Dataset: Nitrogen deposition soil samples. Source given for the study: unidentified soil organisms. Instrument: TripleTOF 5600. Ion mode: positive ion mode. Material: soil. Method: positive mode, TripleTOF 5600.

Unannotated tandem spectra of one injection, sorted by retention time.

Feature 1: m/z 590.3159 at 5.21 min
Product m/z	I
110.068	18.1
178.133	23.0
223.153	42.9
227.180	25.9
251.142	100.0
346.229	32.0
374.210	11.1
477.320	62.7
562.441	68.1
567.261	27.3

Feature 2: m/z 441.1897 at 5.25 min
Product m/z	I
137.064	33.9
203.074	41.3
215.069	69.0
279.108	30.2
307.086	28.5
308.110	25.4
311.122	67.0
324.098	26.1
325.168	52.2
339.126	100.0

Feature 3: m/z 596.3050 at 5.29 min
Product m/z	I
161.057	47.1
163.075	29.2
233.077	43.6
294.244	19.6
307.088	100.0
317.134	78.8
325.107	30.9
339.122	68.3
409.166	72.1
441.195	86.9

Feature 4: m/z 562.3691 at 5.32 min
Product m/z	I
86.097	13.8
111.044	9.6
112.075	10.3
155.071	16.2
173.079	32.4
345.145	9.6
383.155	17.8
473.203	31.1
545.256	100.0
562.362	27.7

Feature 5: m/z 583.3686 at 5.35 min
Product m/z	I
72.080	9.1
86.096	39.6
353.207	100.0
484.303	23.5

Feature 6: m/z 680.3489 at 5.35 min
Product m/z	I
46.066	4.2
155.070	10.4
193.080	5.8
241.106	14.6
281.106	3.5
327.140	11.3
431.194	13.0
549.246	14.6
645.367	10.6
680.355	100.0

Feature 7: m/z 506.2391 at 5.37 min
Product m/z	I
79.053	4.3
105.071	9.9
193.055	20.2
195.037	13.5
201.054	10.3
231.064	27.6
322.091	4.3
323.092	100.0
337.105	8.9
355.114	43.2

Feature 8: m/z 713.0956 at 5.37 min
Product m/z	I
169.060	42.7
185.053	14.4
233.106	20.4
284.103	24.0
383.150	23.5
399.141	19.9
631.135	100.0
649.141	48.0
713.086	43.6
713.104	27.0

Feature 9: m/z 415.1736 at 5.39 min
Product m/z	I
137.059	37.0
165.068	26.4
210.066	43.3
221.055	27.8
225.095	26.6
253.085	52.0
281.083	100.0
295.066	28.9
313.096	29.7
369.101	25.1

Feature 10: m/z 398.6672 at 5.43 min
Product m/z	I
69.033	24.3
93.070	35.2
95.001	28.5
105.070	89.0
106.072	37.6
114.020	23.4
139.023	34.4
147.087	35.4
158.050	100.0
159.050	55.2

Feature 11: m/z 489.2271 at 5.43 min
Product m/z	I
69.035	3.0
77.040	2.7
79.056	2.5
103.054	2.5
105.071	100.0
111.045	3.1
119.050	11.9
121.066	2.8
249.113	10.6
489.231	10.7

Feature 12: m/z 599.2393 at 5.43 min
Product m/z	I
105.071	37.7
166.039	34.4
226.067	43.6
286.095	100.0
346.124	78.5
377.081	13.8
406.154	92.9
406.655	26.3
425.128	27.3
497.147	13.6

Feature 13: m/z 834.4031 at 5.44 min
Product m/z	I
105.070	16.1
267.120	10.1
387.180	91.4
388.182	8.1
404.204	22.3
409.162	100.0
410.165	6.4
430.219	10.8
448.235	16.8
796.365	7.1

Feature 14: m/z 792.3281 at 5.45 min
Product m/z	I
105.070	42.1
106.074	16.3
121.065	15.5
387.181	73.5
388.184	100.0
389.186	73.3
404.207	16.0
405.210	30.4
406.152	13.9
406.213	20.1

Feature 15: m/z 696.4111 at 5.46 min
Product m/z	I
137.099	8.4
191.145	9.9
208.169	5.2
275.193	20.8
292.223	100.0
293.210	6.2
310.235	69.7
409.168	22.7
410.150	16.4
410.168	7.3

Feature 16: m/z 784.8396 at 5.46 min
Product m/z	I
218.079	28.6
278.109	38.3
338.139	21.1
398.160	27.8
398.225	25.3
398.242	93.9
398.671	30.2
399.160	24.2
399.249	100.0
409.169	18.4

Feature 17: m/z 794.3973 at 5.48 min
Product m/z	I
105.071	7.9
387.165	4.9
387.183	10.5
388.172	5.4
388.188	6.5
389.187	13.2
390.189	8.0
404.205	5.2
406.212	6.8
409.161	100.0

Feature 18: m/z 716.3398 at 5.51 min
Product m/z	I
105.070	27.1
121.064	13.2
147.066	6.6
267.124	7.6
281.109	6.4
294.257	7.0
312.256	8.7
387.181	100.0
388.188	6.5
404.204	30.2

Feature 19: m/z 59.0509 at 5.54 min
Product m/z	I
41.042	4.2
42.013	8.5
42.017	2.1
42.892	8.6
43.021	100.0
44.030	5.2
53.004	3.8
54.012	2.9

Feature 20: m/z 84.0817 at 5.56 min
Product m/z	I
41.042	33.8
42.037	100.0
43.058	23.5
53.005	2.7
57.936	3.0
68.052	2.6

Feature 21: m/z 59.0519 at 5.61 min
Product m/z	I
41.041	13.4
42.013	12.8
42.891	5.9
43.020	100.0
44.026	4.7
51.996	2.5
59.050	3.3

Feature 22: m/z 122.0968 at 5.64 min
Product m/z	I
53.041	8.9
77.040	28.0
79.054	27.9
92.049	8.9
93.055	7.9
94.063	9.6
106.065	37.6
107.071	7.2
120.082	23.5
122.095	100.0

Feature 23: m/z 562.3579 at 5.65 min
Product m/z	I
86.097	53.0
276.078	30.2
291.100	20.7
308.097	21.3
323.120	65.4
323.142	59.9
323.165	21.8
425.195	100.0
425.212	12.5
545.252	42.5

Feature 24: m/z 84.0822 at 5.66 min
Product m/z	I
41.042	27.5
42.037	100.0
43.057	10.8
57.935	5.2
68.050	2.5

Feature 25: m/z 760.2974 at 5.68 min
Product m/z	I
177.056	100.0
193.086	54.6
291.101	35.0
323.128	39.9
355.120	22.5
387.146	20.2
499.175	19.1
517.178	42.7
549.201	40.0
711.229	18.2

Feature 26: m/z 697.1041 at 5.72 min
Product m/z	I
169.062	51.7
232.097	14.8
266.098	15.8
268.111	14.9
383.154	56.6
401.164	21.8
465.101	34.0
551.209	25.6
615.149	100.0
697.094	47.9

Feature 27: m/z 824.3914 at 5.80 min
Product m/z	I
69.037	9.3
155.070	38.0
241.108	13.9
259.116	9.9
327.144	14.8
345.156	8.3
431.186	10.2
603.257	7.5
807.359	23.2
824.385	100.0

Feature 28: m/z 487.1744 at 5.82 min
Product m/z	I
132.105	39.1
161.062	23.6
199.080	26.2
259.070	27.4
260.095	27.4
286.285	62.8
291.100	100.0
291.119	23.8
323.125	77.9
441.328	48.8

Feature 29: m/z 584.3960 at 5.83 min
Product m/z	I
230.247	7.3
254.243	44.5
255.247	2.6
272.258	100.0
273.263	10.6
274.276	71.3
275.276	41.1

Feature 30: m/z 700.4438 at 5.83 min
Product m/z	I
120.077	3.1
199.148	9.3
213.169	8.2
239.211	2.9
290.148	12.0
312.235	2.5
341.223	10.4
556.358	6.6
654.462	2.4
700.439	100.0

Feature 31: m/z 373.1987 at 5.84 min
Product m/z	I
72.083	6.7
77.037	6.9
105.065	12.1
107.051	100.0
133.063	22.7
145.064	22.5
163.076	64.9
173.084	12.9
181.085	35.7
252.963	6.2

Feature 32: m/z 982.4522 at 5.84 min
Product m/z	I
155.071	18.5
241.107	8.0
327.147	11.8
345.151	11.4
413.178	6.6
431.189	8.6
603.260	8.4
775.321	8.6
965.444	9.1
982.442	100.0

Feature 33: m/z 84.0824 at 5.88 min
Product m/z	I
41.042	26.0
42.038	100.0
43.057	14.1
57.935	6.1

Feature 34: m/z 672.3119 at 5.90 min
Product m/z	I
91.057	10.7
107.050	17.3
133.063	3.2
227.172	16.8
290.272	9.5
334.286	5.1
655.402	100.0
672.321	36.2

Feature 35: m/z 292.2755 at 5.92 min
Product m/z	I
88.075	13.9
89.079	10.0
90.083	5.0
123.086	3.1
242.248	18.7
243.252	13.0
244.253	59.3
274.263	3.3
275.200	4.4
292.275	100.0

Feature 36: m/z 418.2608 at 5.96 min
Product m/z	I
46.068	85.2
111.046	39.8
119.084	57.8
120.090	61.3
173.076	55.7
183.098	55.3
201.114	70.8
337.240	38.9
401.209	100.0
418.262	55.7

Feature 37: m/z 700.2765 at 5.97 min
Product m/z	I
119.085	10.1
135.078	5.8
145.032	15.7
177.055	100.0
267.086	2.0
290.279	9.5
293.243	2.1
341.123	4.6
416.232	7.6

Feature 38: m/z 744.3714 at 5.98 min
Product m/z	I
119.087	48.1
135.081	10.9
242.248	4.6
281.138	12.2
290.270	47.3
312.249	3.2
330.204	4.2
415.210	100.0
416.215	15.3
432.238	27.3

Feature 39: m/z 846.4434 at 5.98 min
Product m/z	I
119.086	24.4
135.081	8.6
281.138	11.3
295.116	3.0
397.201	3.0
415.209	100.0
432.237	24.5

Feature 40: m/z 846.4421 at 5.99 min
Product m/z	I
119.086	24.7
135.081	10.0
281.139	13.0
295.120	4.4
397.200	3.9
415.211	100.0
416.214	2.2
432.238	23.5

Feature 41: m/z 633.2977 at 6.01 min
Product m/z	I
119.085	95.2
133.065	12.2
135.081	24.6
158.048	38.3
225.088	40.5
241.049	11.0
243.088	11.0
292.124	36.1
359.155	100.0
426.197	46.2

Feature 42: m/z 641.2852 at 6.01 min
Product m/z	I
119.086	40.9
166.038	28.7
227.081	12.1
233.073	62.8
300.111	77.1
367.146	88.1
391.105	13.9
434.180	100.0
434.688	30.4
453.167	12.3

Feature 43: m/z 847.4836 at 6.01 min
Product m/z	I
119.086	26.6
120.089	10.3
135.080	7.2
281.138	7.8
282.143	3.6
295.117	2.2
415.211	54.0
416.215	100.0
432.237	7.6
433.242	23.6

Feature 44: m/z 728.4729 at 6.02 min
Product m/z	I
119.085	30.7
135.082	8.9
198.189	5.8
200.162	5.8
261.220	7.9
278.243	10.0
279.233	42.7
296.257	100.0
314.268	44.6
415.211	26.0

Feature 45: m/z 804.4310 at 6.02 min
Product m/z	I
119.085	25.8
135.081	6.8
281.141	7.4
390.224	6.2
415.213	100.0
416.217	4.0
432.235	27.4

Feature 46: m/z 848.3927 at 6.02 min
Product m/z	I
119.086	43.4
120.089	17.8
135.081	10.8
281.141	8.3
415.210	44.1
416.216	100.0
417.218	65.7
432.238	11.6
433.240	24.9
434.242	16.9

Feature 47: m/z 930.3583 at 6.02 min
Product m/z	I
119.085	15.9
135.085	5.4
281.141	5.7
300.112	5.2
416.207	8.7
416.225	5.2
417.226	9.6
516.150	100.0
884.339	6.3
930.354	11.0

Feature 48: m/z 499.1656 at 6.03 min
Product m/z	I
98.975	9.4
124.991	22.1
185.011	12.3
233.050	9.4
259.061	14.8
277.077	7.8
453.132	4.1
453.162	29.7
471.162	4.0
499.164	100.0

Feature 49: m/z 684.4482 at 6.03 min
Product m/z	I
119.087	87.0
135.080	33.4
235.202	18.7
252.230	66.2
270.315	100.0
281.136	30.7
355.074	16.4
415.206	67.3
415.228	17.8
429.079	21.7

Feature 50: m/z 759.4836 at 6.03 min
Product m/z	I
119.085	45.1
135.079	15.1
275.194	9.5
281.143	8.2
292.224	16.7
344.251	11.3
345.252	6.1
415.205	100.0
432.241	27.1
638.376	20.6

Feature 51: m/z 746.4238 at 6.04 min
Product m/z	I
80.051	7.1
119.085	23.4
332.215	17.5
332.279	62.7
415.209	35.9
416.215	28.1
417.227	8.2
432.237	13.6
434.258	9.0
437.191	100.0

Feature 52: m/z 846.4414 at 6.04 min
Product m/z	I
119.086	22.5
135.081	7.1
281.138	8.5
295.118	2.5
397.202	2.2
415.211	100.0
432.238	24.2

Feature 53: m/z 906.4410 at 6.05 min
Product m/z	I
119.085	31.8
135.082	9.6
281.138	8.9
295.121	6.1
325.148	4.8
415.214	100.0
432.237	32.3
491.108	5.2
492.226	24.8
492.246	33.1

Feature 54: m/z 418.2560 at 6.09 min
Product m/z	I
46.068	100.0
101.060	23.3
111.044	35.6
119.087	31.1
120.090	21.5
129.055	24.3
201.111	73.2
401.194	21.4
401.216	60.6
418.256	43.7

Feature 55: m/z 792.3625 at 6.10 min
Product m/z	I
69.035	22.8
155.068	30.7
241.089	5.0
241.108	25.0
327.134	24.4
413.163	8.8
413.192	6.6
431.208	11.2
775.355	6.0
792.355	100.0

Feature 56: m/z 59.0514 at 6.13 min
Product m/z	I
41.040	4.6
42.015	18.9
43.020	100.0
44.029	2.2
59.050	8.1

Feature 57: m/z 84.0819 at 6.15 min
Product m/z	I
41.042	24.6
42.038	100.0
43.057	12.1
57.936	5.3
68.050	3.9

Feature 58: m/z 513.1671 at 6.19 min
Product m/z	I
109.103	100.0

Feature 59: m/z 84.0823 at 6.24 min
Product m/z	I
41.041	22.9
42.037	100.0
43.057	21.3
57.934	3.6

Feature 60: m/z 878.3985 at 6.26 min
Product m/z	I
69.034	9.3
155.070	30.2
241.106	11.4
259.114	6.7
327.140	17.5
413.183	11.2
431.208	4.4
499.225	8.8
861.380	16.1
878.389	100.0

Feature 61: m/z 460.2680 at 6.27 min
Product m/z	I
88.081	2.4
91.057	7.4
119.086	100.0
135.078	18.1
135.090	6.0
158.014	3.3
281.131	17.4
415.191	15.9
415.223	21.2

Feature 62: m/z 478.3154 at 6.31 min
Product m/z	I
46.069	8.0
135.120	27.4
159.114	29.8
163.076	60.3
434.261	73.7
443.316	99.3
449.275	100.0

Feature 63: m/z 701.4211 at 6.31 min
Product m/z	I
185.165	9.8
213.161	5.2
239.214	11.1
277.121	24.0
588.343	69.8
665.615	27.8
683.397	28.2
701.420	100.0

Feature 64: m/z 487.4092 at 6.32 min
Product m/z	I
135.118	17.3
152.140	4.9
180.138	9.5
183.116	8.5
199.144	6.7
201.165	4.5
224.172	37.7
229.142	17.9
242.175	100.0
469.325	6.8

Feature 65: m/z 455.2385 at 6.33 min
Product m/z	I
151.038	4.6
341.109	13.9
399.151	17.6
437.279	13.1
455.234	100.0

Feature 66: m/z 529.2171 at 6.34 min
Product m/z	I
105.034	3.1
164.075	15.7
180.048	10.3
247.107	4.8
251.122	4.9
292.096	15.7
333.150	2.8
529.219	100.0

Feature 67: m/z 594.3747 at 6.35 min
Product m/z	I
130.086	3.2
316.229	13.8
332.224	2.6
335.204	3.2
336.124	21.4
336.217	7.8
336.250	100.0

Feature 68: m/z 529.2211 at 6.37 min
Product m/z	I
136.072	4.4
164.070	13.3
180.046	11.2
203.077	4.7
219.109	5.5
247.111	7.8
251.126	5.2
333.168	16.7
511.204	14.1
529.218	100.0

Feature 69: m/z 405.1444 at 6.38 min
Product m/z	I
105.070	53.5
107.048	45.9
108.055	24.8
119.084	20.8
164.078	38.6
199.082	35.9
231.180	19.3
255.135	20.3
345.168	23.6
387.232	100.0

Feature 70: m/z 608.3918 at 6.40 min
Product m/z	I
83.088	11.5
137.132	14.8
149.126	7.7
175.074	27.2
187.074	13.0
243.206	9.9
261.225	30.7
278.243	100.0
295.245	16.3
350.222	35.5

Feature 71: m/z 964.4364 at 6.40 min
Product m/z	I
69.035	5.3
155.071	22.7
173.078	3.3
241.108	12.9
259.117	4.6
327.146	10.9
345.156	5.6
413.180	12.3
499.204	4.8
964.426	100.0

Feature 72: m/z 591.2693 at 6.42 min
Product m/z	I
83.049	61.8
209.080	17.9
227.089	59.1
243.206	35.1
245.104	42.2
261.223	50.9
278.248	100.0
315.142	18.0
327.151	32.6
489.188	27.4

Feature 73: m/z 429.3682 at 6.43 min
Product m/z	I
119.084	8.8
133.065	7.0
214.150	20.7
226.219	21.3
233.152	9.3
242.242	12.6
394.340	12.1
394.370	8.0
411.362	41.1
429.372	100.0

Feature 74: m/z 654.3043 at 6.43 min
Product m/z	I
107.049	16.9
133.063	12.2
145.065	3.5
163.075	52.8
189.091	3.2
278.252	3.9
334.239	6.4
359.209	8.9
619.258	20.4
654.299	100.0

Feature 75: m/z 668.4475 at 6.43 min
Product m/z	I
119.083	4.0
133.101	4.2
163.151	4.6
193.092	86.0
243.213	22.7
261.222	11.8
278.248	100.0
521.333	33.2
633.431	18.3

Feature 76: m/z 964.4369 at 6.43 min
Product m/z	I
155.070	13.4
241.108	10.6
327.144	5.3
345.149	3.3
413.183	4.8
431.201	2.7
499.223	3.8
517.226	3.2
603.264	2.5
964.438	100.0

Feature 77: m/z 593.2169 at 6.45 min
Product m/z	I
97.029	38.4
185.081	37.8
227.092	58.7
245.105	39.2
278.245	92.8
281.202	37.3
344.075	41.3
399.116	100.0
493.163	49.4
499.148	37.3

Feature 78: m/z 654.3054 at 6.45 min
Product m/z	I
107.050	8.6
133.063	5.1
145.067	8.4
147.082	4.1
159.079	3.2
163.075	26.2
325.136	4.0
455.172	3.6
487.185	3.7
654.298	100.0

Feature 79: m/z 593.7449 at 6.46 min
Product m/z	I
83.050	100.0
127.037	21.4
227.086	43.6
315.149	40.5
316.220	43.3
337.112	22.4
343.065	29.6
411.128	27.8
413.118	48.0
493.652	20.3

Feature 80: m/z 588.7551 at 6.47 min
Product m/z	I
83.049	100.0
101.058	16.8
209.079	19.2
227.091	53.8
228.091	10.4
245.100	33.7
309.133	14.7
327.140	50.7
471.193	8.6
489.198	14.2

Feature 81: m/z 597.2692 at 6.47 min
Product m/z	I
83.050	100.0
101.060	18.6
209.080	19.9
227.091	84.9
245.101	51.5
309.131	13.0
327.144	83.8
471.180	15.5
489.194	34.8
507.205	10.9

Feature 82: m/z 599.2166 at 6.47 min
Product m/z	I
83.050	41.0
97.029	10.8
227.090	19.6
281.069	15.6
327.146	18.7
336.097	14.1
399.107	19.6
425.110	32.8
499.161	36.8
599.214	100.0

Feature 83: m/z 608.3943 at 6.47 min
Product m/z	I
83.050	100.0
84.053	28.5
227.091	77.5
255.009	28.8
278.250	39.9
283.012	40.3
301.010	37.4
443.075	60.3
443.091	88.0
444.079	40.3

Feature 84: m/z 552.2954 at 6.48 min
Product m/z	I
105.069	15.7
107.049	45.2
121.063	19.4
133.063	54.7
145.065	44.4
147.078	34.9
159.077	20.0
163.073	100.0
325.140	30.4
552.288	71.8

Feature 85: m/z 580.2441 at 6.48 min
Product m/z	I
55.056	8.5
83.050	100.0
97.028	8.0
101.060	15.0
209.079	12.3
227.090	75.1
245.101	40.5
309.134	16.5
327.142	48.2
489.196	17.9

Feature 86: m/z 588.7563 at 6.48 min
Product m/z	I
55.056	12.3
83.050	100.0
101.060	19.4
209.078	14.4
227.090	79.2
228.091	21.1
245.101	52.0
327.143	58.3
453.171	11.2
489.199	11.7

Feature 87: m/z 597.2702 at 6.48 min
Product m/z	I
83.050	100.0
101.060	18.2
127.039	9.3
209.081	17.7
227.092	87.6
245.102	61.8
309.133	14.0
327.144	67.0
471.187	15.8
489.194	32.4

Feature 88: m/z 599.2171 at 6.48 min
Product m/z	I
83.050	48.3
97.029	10.5
227.089	23.7
281.070	14.7
327.144	16.5
336.093	17.2
399.110	24.8
425.110	35.5
499.164	38.4
599.216	100.0

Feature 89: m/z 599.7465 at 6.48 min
Product m/z	I
55.057	16.4
83.050	100.0
97.030	13.8
101.060	15.2
227.090	62.4
327.142	46.3
399.109	17.8
411.127	26.1
425.113	33.8
499.663	31.4

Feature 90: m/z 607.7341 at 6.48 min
Product m/z	I
83.050	100.0
227.092	85.4
283.007	30.9
309.133	32.5
327.137	65.2
383.057	34.4
443.083	42.2
545.112	30.0
599.706	35.4
599.726	33.4

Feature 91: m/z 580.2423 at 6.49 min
Product m/z	I
83.050	100.0
97.029	9.0
101.061	15.0
127.039	11.7
209.081	16.8
227.093	64.9
245.102	41.1
327.145	29.7
471.186	16.1
489.191	16.8

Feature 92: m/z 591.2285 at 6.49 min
Product m/z	I
83.050	97.3
97.027	20.4
227.091	55.8
237.096	25.0
245.103	29.2
327.144	21.0
349.118	19.3
409.133	100.0
428.163	20.6
591.225	47.7

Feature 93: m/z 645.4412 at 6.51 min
Product m/z	I
83.051	10.6
297.268	20.1
298.273	58.7
316.284	100.0
332.299	14.2
333.223	10.6
350.230	40.0
350.253	21.8
350.267	10.9
585.262	18.8

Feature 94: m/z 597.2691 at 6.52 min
Product m/z	I
55.057	11.5
83.050	100.0
101.060	20.5
209.082	19.2
227.092	84.9
245.102	63.6
309.136	11.0
327.144	70.8
471.185	14.3
489.198	28.3

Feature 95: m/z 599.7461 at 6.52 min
Product m/z	I
83.050	100.0
101.060	20.2
227.091	76.8
327.143	59.8
336.096	18.5
349.127	15.9
425.106	25.5
499.160	16.1
499.666	38.3
500.164	18.2

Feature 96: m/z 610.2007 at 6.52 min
Product m/z	I
266.997	46.2
294.237	47.0
316.227	34.6
317.221	39.4
318.242	30.0
355.070	100.0
400.972	31.9
415.039	43.2
446.093	29.9
610.201	39.3

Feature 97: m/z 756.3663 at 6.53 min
Product m/z	I
293.208	16.3
313.111	13.5
330.169	27.6
336.091	24.4
409.141	19.2
425.111	27.4
426.101	15.7
499.658	21.2
599.221	100.0
599.710	69.8

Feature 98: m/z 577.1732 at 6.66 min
Product m/z	I
323.124	7.7
426.204	19.2
490.174	13.8
518.151	12.5
533.147	20.9
534.163	77.1
534.191	19.8
546.157	20.0
549.176	57.4
577.168	100.0

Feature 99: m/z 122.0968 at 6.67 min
Product m/z	I
53.040	16.5
65.039	6.4
77.039	37.6
79.054	45.7
80.050	7.5
81.069	7.1
106.064	47.7
107.073	24.5
120.078	9.7
122.095	100.0

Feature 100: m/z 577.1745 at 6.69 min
Product m/z	I
490.165	11.4
506.149	16.1
533.178	8.0
534.128	6.6
534.159	65.6
545.146	9.3
546.158	21.4
549.172	43.3
549.199	18.0
577.174	100.0
